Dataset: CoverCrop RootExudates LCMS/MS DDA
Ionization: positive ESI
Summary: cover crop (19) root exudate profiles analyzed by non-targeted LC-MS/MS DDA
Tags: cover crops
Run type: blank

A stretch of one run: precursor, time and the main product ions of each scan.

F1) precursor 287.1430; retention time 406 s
mass/charge	int
79.0592	0.43
95.9815	0.45
135.0838	0.49
160.0848	0.55
169.1114	0.46
179.0090	0.49
179.1389	0.45
204.1023	1.00
205.0895	0.50
205.0970	0.47
209.0637	0.44
213.1072	0.58
229.1323	0.54
247.2003	0.65

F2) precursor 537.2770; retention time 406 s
mass/charge	int
211.0990	0.48
265.0955	0.54
284.0596	0.48
325.1646	0.50
365.1777	1.00
379.2269	0.81
383.2088	0.46
419.2631	0.93
423.2277	0.62
449.2937	0.49
477.2651	0.67
477.2894	0.81
491.2807	0.54
519.2894	0.82

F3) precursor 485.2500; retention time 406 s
mass/charge	int
100.1136	0.24
123.0482	0.24
149.0239	1.00
181.0832	0.25
193.1264	0.21
235.1315	0.27
255.1549	0.57
279.0883	0.31
313.1677	0.31
313.1994	0.34
353.1997	0.33
397.2807	0.28
411.2427	0.37
467.2227	0.21

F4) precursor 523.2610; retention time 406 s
mass/charge	int
112.1173	0.52
193.0840	0.33
195.1008	0.40
235.1377	0.41
265.1122	0.39
266.2287	1.00
293.1353	0.52
305.0980	0.51
311.0528	0.38
438.7188	0.41
453.1159	0.82
456.7419	0.52
463.2392	0.35
463.2651	0.53

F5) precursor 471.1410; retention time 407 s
mass/charge	int
149.0234	1.00
150.0272	0.04
161.0606	0.04
189.0553	0.05
207.0648	0.46
265.1070	0.43
266.1103	0.05

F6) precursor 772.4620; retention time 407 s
mass/charge	int
89.0563	0.06
89.0602	0.12
121.0654	0.18
133.0868	0.50
147.0826	0.07
165.0904	0.24
177.1120	0.21
191.1094	0.07
209.1166	0.20
221.1406	0.09
755.4431	0.38
756.4317	0.08
756.4597	0.13
772.4715	1.00

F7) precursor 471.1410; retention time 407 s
mass/charge	int
149.0233	1.00
150.0272	0.06
161.0598	0.03
189.0555	0.06
207.0651	0.51
208.0699	0.03
265.1067	0.48
266.1112	0.05

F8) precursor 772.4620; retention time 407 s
mass/charge	int
89.0600	0.14
121.0634	0.11
133.0848	0.41
165.0894	0.23
177.1139	0.32
209.1168	0.31
221.1364	0.16
253.1457	0.08
265.1610	0.08
341.1983	0.09
755.4335	0.24
755.4584	0.27
756.4653	0.12
772.4706	1.00

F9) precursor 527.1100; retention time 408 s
mass/charge	int
149.0217	0.15
149.0317	0.19
161.0618	0.04
207.0587	0.15
207.0706	0.08
265.1055	1.00
265.1171	0.26
266.1111	0.14
266.1309	0.04
282.0529	0.06
307.0961	0.03
309.1771	0.04
337.2171	0.05
365.2942	0.05

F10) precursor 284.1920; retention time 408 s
mass/charge	int
81.0709	0.07
83.0904	0.07
93.0680	0.19
93.9896	0.12
100.1092	0.13
121.1027	0.26
138.1280	1.00
139.1161	0.07
149.0242	0.09
166.1197	0.32
166.1294	0.24
167.1299	0.07
167.9949	0.10
204.9814	0.15

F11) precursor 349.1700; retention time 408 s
mass/charge	int
95.0873	0.37
119.0868	0.32
202.1358	0.27
211.1012	0.22
237.1147	0.33
253.1118	0.20
261.1788	0.81
261.1889	0.39
267.1303	0.23
287.1979	0.38
288.2215	0.24
291.1628	0.71
303.2032	0.52
331.1870	1.00

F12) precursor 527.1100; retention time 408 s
mass/charge	int
134.1060	0.05
139.0720	0.04
139.1158	0.05
149.0298	0.14
150.0262	0.04
207.0659	0.16
265.1080	1.00
266.1074	0.12
281.1860	0.03
295.1613	0.03
325.1750	0.04
399.2294	0.04
450.2329	0.03
467.3210	0.05

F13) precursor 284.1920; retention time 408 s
mass/charge	int
83.0892	0.10
93.0664	0.10
93.0733	0.17
93.9891	0.20
96.0824	0.09
121.1014	0.16
121.1079	0.10
123.0086	0.09
132.0193	0.09
138.1269	1.00
160.9904	0.15
166.1225	0.71
166.1319	0.18
167.9973	0.10

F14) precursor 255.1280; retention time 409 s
mass/charge	int
95.0874	0.35
107.0863	0.17
109.1030	1.00
111.0827	0.24
123.1165	0.14
125.0973	0.21
135.0812	0.22
137.0957	0.27
139.0765	0.54
149.1321	0.45
149.1398	0.22
151.1480	0.15
167.1433	0.39
195.1385	0.27

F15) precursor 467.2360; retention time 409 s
mass/charge	int
179.1044	0.31
181.0834	0.23
235.1364	0.26
237.1096	0.31
251.1305	0.35
253.1477	0.23
265.1523	0.27
291.1571	0.24
295.1454	0.47
295.1608	0.49
335.1870	1.00
405.2691	0.27
407.2284	0.26
467.2308	0.97

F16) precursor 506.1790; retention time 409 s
mass/charge	int
149.0240	0.58
189.0540	0.03
207.0665	0.64
208.0670	0.06
265.1072	1.00
266.1108	0.09

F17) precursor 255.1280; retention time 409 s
mass/charge	int
91.0560	0.11
95.0852	0.18
107.0864	0.29
109.1015	1.00
111.0816	0.27
125.0969	0.28
135.0810	0.32
137.0951	0.22
139.0770	0.34
149.1324	0.52
149.1400	0.20
151.1473	0.19
167.1440	0.31
195.1406	0.28

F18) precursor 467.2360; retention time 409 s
mass/charge	int
123.0811	0.65
207.0767	0.56
237.1074	0.51
281.1467	0.59
293.1753	0.66
295.1222	0.48
295.1494	0.82
295.1670	0.63
329.1777	0.56
335.1848	0.88
349.1981	0.49
379.2480	0.61
407.2385	1.00
450.2680	0.48

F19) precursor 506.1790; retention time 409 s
mass/charge	int
149.0231	0.58
161.0647	0.02
207.0647	0.76
208.0715	0.06
265.1070	1.00
266.1068	0.07
266.1175	0.05

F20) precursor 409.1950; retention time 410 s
mass/charge	int
123.0404	0.51
138.0693	0.47
142.1678	0.56
181.0824	1.00
181.0917	0.50
223.0961	0.48
237.1084	0.68
277.1349	0.84
277.1499	0.68
291.1663	0.55
303.2323	0.50
351.2217	0.91
363.2159	0.52
391.2538	0.59

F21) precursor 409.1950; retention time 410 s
mass/charge	int
123.0432	0.35
181.0859	0.35
184.0988	0.17
221.1205	0.23
237.1067	0.36
253.1410	0.16
277.1407	0.35
321.2431	0.20
349.1956	0.21
351.1798	0.18
351.2163	1.00
352.2161	0.18
363.2322	0.17
391.2562	0.26

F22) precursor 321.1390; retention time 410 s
mass/charge	int
95.0880	0.15
105.0336	0.09
123.0826	0.11
157.1082	0.11
163.0816	0.29
165.0959	0.14
184.1313	0.16
188.1633	0.12
207.1384	0.10
223.1194	0.10
261.1607	0.11
263.1619	1.00
264.1672	0.18
306.2124	0.10

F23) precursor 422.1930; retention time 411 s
mass/charge	int
123.0431	0.59
123.0824	0.62
163.0738	0.46
211.0956	0.60
277.1407	0.49
277.1834	0.49
295.1525	0.45
308.1688	0.51
363.1823	0.59
363.2009	0.60
363.2225	1.00
365.2014	0.90
387.2136	0.47
405.2234	0.69

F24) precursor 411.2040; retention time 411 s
mass/charge	int
100.1188	0.35
121.0670	0.91
123.0410	0.41
165.0875	0.48
181.0837	0.37
207.0649	0.33
235.1318	0.32
254.0488	0.30
279.1645	1.00
337.1607	0.33
351.2180	0.32
353.1973	0.40
353.2313	0.42
371.1236	0.38

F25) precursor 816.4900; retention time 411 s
mass/charge	int
87.0467	0.03
89.0608	0.04
121.0677	0.12
131.0710	0.03
133.0874	0.19
165.0925	0.17
177.1131	0.09
209.1175	0.10
209.1271	0.03
221.1406	0.08
353.2141	0.04
799.4663	0.27
800.4775	0.16
816.4959	1.00

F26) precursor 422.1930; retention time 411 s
mass/charge	int
111.0417	0.34
111.0847	0.40
123.0511	0.39
181.0881	0.42
191.0769	0.35
194.1017	0.46
221.1246	0.32
223.0982	0.36
252.1293	0.31
295.1542	0.33
363.1760	0.44
363.2197	1.00
404.3337	0.52
405.2340	0.55

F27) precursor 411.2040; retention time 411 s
mass/charge	int
89.0629	0.36
114.0854	0.46
119.0872	0.29
121.0649	0.79
123.0420	0.32
123.0867	0.29
137.1028	0.49
149.0249	0.66
156.0670	0.41
235.1368	0.30
253.1581	0.31
267.1304	0.37
279.1550	1.00
297.0374	0.34

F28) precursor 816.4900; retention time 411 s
mass/charge	int
89.0586	0.04
121.0688	0.04
131.0713	0.03
133.0858	0.24
165.0922	0.09
175.0946	0.05
177.1120	0.10
209.1164	0.07
265.1643	0.04
309.1937	0.05
755.4452	0.04
799.4661	0.25
800.4716	0.08
816.4941	1.00

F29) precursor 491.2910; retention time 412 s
mass/charge	int
112.1186	0.58
149.0268	0.75
165.0618	0.62
247.1189	0.69
261.1514	0.68
265.1068	1.00
279.1153	0.95
345.1414	0.60
348.1233	0.55
403.2009	0.58
403.2525	0.76
431.2086	0.59
433.2242	0.59
473.2651	0.72

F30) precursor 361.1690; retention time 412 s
mass/charge	int
123.0786	0.85
125.0259	0.77
203.1005	0.46
203.1136	0.94
223.0913	0.64
223.0994	0.33
233.2038	0.40
259.1658	1.00
261.1977	0.72
262.2022	0.50
279.2038	0.36
299.2118	0.85
301.1406	0.66
303.1563	0.76

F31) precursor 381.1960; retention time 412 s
mass/charge	int
112.1160	0.37
121.0736	0.26
123.0436	0.58
123.1192	0.28
124.0869	0.25
145.0983	0.24
223.1368	0.26
277.1439	0.25
281.0816	0.44
281.0941	0.58
319.2224	0.32
321.1754	0.24
363.2136	0.44
381.1922	1.00

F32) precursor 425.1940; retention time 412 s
mass/charge	int
112.1094	0.23
123.0434	0.47
123.0790	0.20
213.1170	0.21
236.1061	0.19
247.0565	1.00
247.0678	0.58
253.1585	0.24
255.1233	0.16
293.1777	0.40
337.2473	0.24
365.2288	0.54
367.1292	0.25
367.2090	0.35

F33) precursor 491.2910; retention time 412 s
mass/charge	int
149.0215	0.82
156.1428	0.90
175.0806	0.86
177.0950	0.82
191.0728	0.79
207.0771	0.92
230.1343	0.75
239.1891	0.75
279.1634	0.86
431.2227	0.84
433.1954	1.00
433.2303	0.73
473.2800	0.80
475.3402	0.96

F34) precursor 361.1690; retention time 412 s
mass/charge	int
95.0883	1.00
125.0281	0.53
133.1056	0.58
161.0975	0.41
177.1363	0.43
203.1051	0.61
204.1128	0.41
219.1558	0.78
259.1622	0.53
259.1783	0.62
261.1939	1.00
274.2076	0.43
303.1593	0.39
344.1966	0.39

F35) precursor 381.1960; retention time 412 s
mass/charge	int
108.0572	0.33
137.0977	0.35
149.0241	0.37
179.1087	0.42
181.0915	0.41
209.1157	0.56
253.1552	0.38
262.0506	0.35
281.0802	1.00
293.1706	0.50
319.2310	0.43
323.2202	0.36
341.1759	0.31
363.1736	0.82

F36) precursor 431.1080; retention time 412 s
mass/charge	int
149.0232	1.00
150.0257	0.04
189.0552	0.15
207.0652	0.91
208.0702	0.07
265.1074	0.22
297.0391	0.33
298.0423	0.04
355.0811	0.18
356.0892	0.02

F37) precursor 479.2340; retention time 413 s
mass/charge	int
149.0216	0.33
161.0356	1.00
162.0382	0.15
193.0847	0.15
204.9804	0.23
206.0183	0.21
207.0664	0.52
235.0466	0.58
256.1590	0.18
264.0631	0.62
331.2135	0.45
332.2201	0.33
405.2438	0.17
421.2227	0.34

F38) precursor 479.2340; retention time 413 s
mass/charge	int
149.0200	0.25
149.0280	0.38
161.0348	0.68
161.0419	0.21
204.9776	0.42
207.0683	0.62
235.0442	1.00
236.0486	0.24
256.1510	0.19
307.1493	0.21
331.2148	0.97
419.2436	0.24
421.2256	0.37
438.1378	0.20

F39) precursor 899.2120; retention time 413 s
mass/charge	int
352.9931	0.01
411.0351	0.01
469.0814	0.12
470.0777	0.01
470.0984	0.01
881.1840	0.01
899.2064	1.00

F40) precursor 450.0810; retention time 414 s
mass/charge	int
121.0283	0.08
149.0244	0.84
150.0266	0.10
189.0527	0.08
204.9807	0.14
207.0660	0.54
209.0739	0.09
265.1049	0.09
297.0391	0.22
352.9977	1.00
354.0075	0.11
355.0818	0.10
411.0366	0.30
412.0408	0.09

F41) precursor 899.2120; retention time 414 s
mass/charge	int
411.0359	0.01
469.0796	0.12
470.0889	0.01
881.1725	0.01
899.2067	1.00

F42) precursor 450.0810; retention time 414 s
mass/charge	int
121.0308	0.16
149.0228	1.00
149.0339	0.20
204.9804	0.17
207.0658	0.82
208.0735	0.14
265.1059	0.12
265.1198	0.10
279.1310	0.10
297.0307	0.11
352.9987	0.97
391.2097	0.12
391.2212	0.09
411.0384	0.56

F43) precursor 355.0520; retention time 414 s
mass/charge	int
119.0896	0.02
149.0230	0.43
149.0335	0.08
189.0522	0.05
189.0601	0.02
281.0443	0.03
297.0402	1.00
298.0403	0.10
298.0525	0.13

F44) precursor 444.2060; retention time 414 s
mass/charge	int
127.1161	0.82
181.1264	0.60
184.0684	0.60
207.0717	1.00
277.0510	0.96
387.1953	0.65
426.1939	0.57
427.1530	0.72
427.3282	0.66

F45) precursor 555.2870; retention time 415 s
mass/charge	int
123.0386	0.11
207.0648	0.13
265.1064	0.29
279.1319	0.10
309.1714	0.11
365.2255	0.10
367.2153	0.23
381.1867	0.10
411.0404	0.28
437.2433	0.15
467.2664	0.13
469.0748	0.60
495.2726	0.17
555.2891	1.00

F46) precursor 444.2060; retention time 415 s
mass/charge	int
193.1652	0.99
231.2106	0.75
248.1680	1.00
427.2585	0.79

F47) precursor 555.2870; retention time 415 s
mass/charge	int
149.0270	0.40
181.0901	0.77
193.0813	0.40
265.1096	0.93
309.1628	0.52
381.2226	0.40
383.2147	0.47
396.0219	0.42
411.0516	1.00
439.2809	0.41
467.2684	0.41
469.0809	0.53
469.1013	0.69
495.2961	0.50

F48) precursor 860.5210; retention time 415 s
mass/charge	int
89.0591	0.03
89.0661	0.03
121.0674	0.03
133.0867	0.09
133.0971	0.03
165.0894	0.07
175.1001	0.04
177.1128	0.07
209.1160	0.05
265.1634	0.03
385.2189	0.02
843.4932	0.15
844.4934	0.04
860.5217	1.00

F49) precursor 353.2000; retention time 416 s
mass/charge	int
123.0800	0.14
135.1169	0.21
149.0212	0.19
151.0778	0.23
165.1094	0.14
167.1058	0.54
171.1239	0.15
209.1219	0.26
215.1488	0.18
221.1254	0.23
225.1472	0.23
267.1336	0.24
297.0400	1.00
335.2190	0.37

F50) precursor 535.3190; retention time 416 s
mass/charge	int
125.0994	0.75
179.0590	0.67
193.0851	0.75
208.1181	0.68
265.1132	0.99
353.0052	0.66
383.2097	0.87
405.2118	0.82
437.1945	0.72
475.2386	0.76
477.2119	0.87
477.2521	1.00
517.2595	0.99
518.3824	0.71

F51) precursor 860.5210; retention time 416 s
mass/charge	int
89.0611	0.06
133.0839	0.09
177.1119	0.08
219.1231	0.06
221.1315	0.04
264.1525	0.04
387.2489	0.04
561.3284	0.05
681.1084	0.04
817.3648	0.04
843.4970	0.23
843.5188	0.09
844.5098	0.06
860.5247	1.00

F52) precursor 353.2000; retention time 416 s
mass/charge	int
95.0839	0.29
123.1204	0.39
125.0966	0.27
149.0258	1.00
167.1045	0.63
180.1389	0.39
193.0898	0.63
235.1320	0.46
265.1333	0.32
267.1448	0.27
278.1822	0.27
295.1494	0.31
297.0321	0.60
297.0465	0.45

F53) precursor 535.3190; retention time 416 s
mass/charge	int
125.0954	0.56
189.0244	0.55
207.0740	0.60
233.0503	0.54
260.1938	0.89
265.1598	0.90
319.1548	0.69
363.1428	0.56
387.1964	0.67
403.1946	0.48
437.2733	0.62
475.2340	0.65
517.2864	1.00
524.7438	0.72

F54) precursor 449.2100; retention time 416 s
mass/charge	int
149.0209	0.52
149.0296	0.42
150.0314	0.18
207.0650	0.78
207.0784	0.33
208.0748	0.33
251.1265	0.20
265.1086	0.24
298.0440	0.33
353.0013	0.93
353.0220	0.17
391.2096	0.18
411.0461	0.36
449.2098	1.00

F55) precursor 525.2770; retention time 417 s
mass/charge	int
179.0722	0.08
181.0843	0.23
283.1478	0.10
341.9903	0.09
353.1895	0.11
368.9702	1.00
369.9695	0.12
393.2196	0.18
400.0254	0.32
401.0283	0.08
411.0241	0.11
411.2367	0.15
427.0135	0.76
428.0192	0.10

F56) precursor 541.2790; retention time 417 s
mass/charge	int
123.0455	0.20
181.0862	0.10
207.0633	0.12
207.0704	0.12
237.1176	0.09
253.1087	0.10
265.1058	0.10
309.1694	0.12
311.1763	0.09
371.2071	0.11
409.2189	0.14
409.2573	0.11
481.2808	0.09
541.2867	1.00

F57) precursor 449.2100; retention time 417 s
mass/charge	int
149.0250	1.00
149.0315	0.39
150.0312	0.24
207.0642	0.94
208.0690	0.32
209.0797	0.19
266.1142	0.24
277.1413	0.23
298.0396	0.18
361.2088	0.21
391.2068	0.31
411.0378	0.52
414.1312	0.19
449.2068	0.50

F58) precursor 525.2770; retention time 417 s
mass/charge	int
181.0857	0.12
237.1103	0.07
239.1305	0.09
279.1598	0.07
311.2126	0.07
341.9876	0.12
368.9733	1.00
393.1792	0.08
393.2341	0.08
400.0279	0.37
427.0026	0.15
427.0171	0.27
428.0307	0.09
451.2684	0.07

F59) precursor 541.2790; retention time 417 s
mass/charge	int
123.0399	0.46
181.0856	0.58
193.1308	0.46
195.1024	0.94
251.0791	0.53
253.1496	0.87
311.1859	0.46
393.2496	0.63
405.2357	0.53
409.2176	0.85
410.2328	1.00
427.2315	0.46
481.2827	0.60
524.8317	0.46

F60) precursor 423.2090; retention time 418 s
mass/charge	int
149.0239	0.71
181.0845	0.45
251.1243	0.47
277.1825	0.42
293.1484	0.43
305.1819	0.41
335.1761	0.75
335.1919	0.73
349.1637	0.60
363.2118	1.00
363.2313	0.42
365.1934	0.48
365.2068	0.41
405.2598	0.52
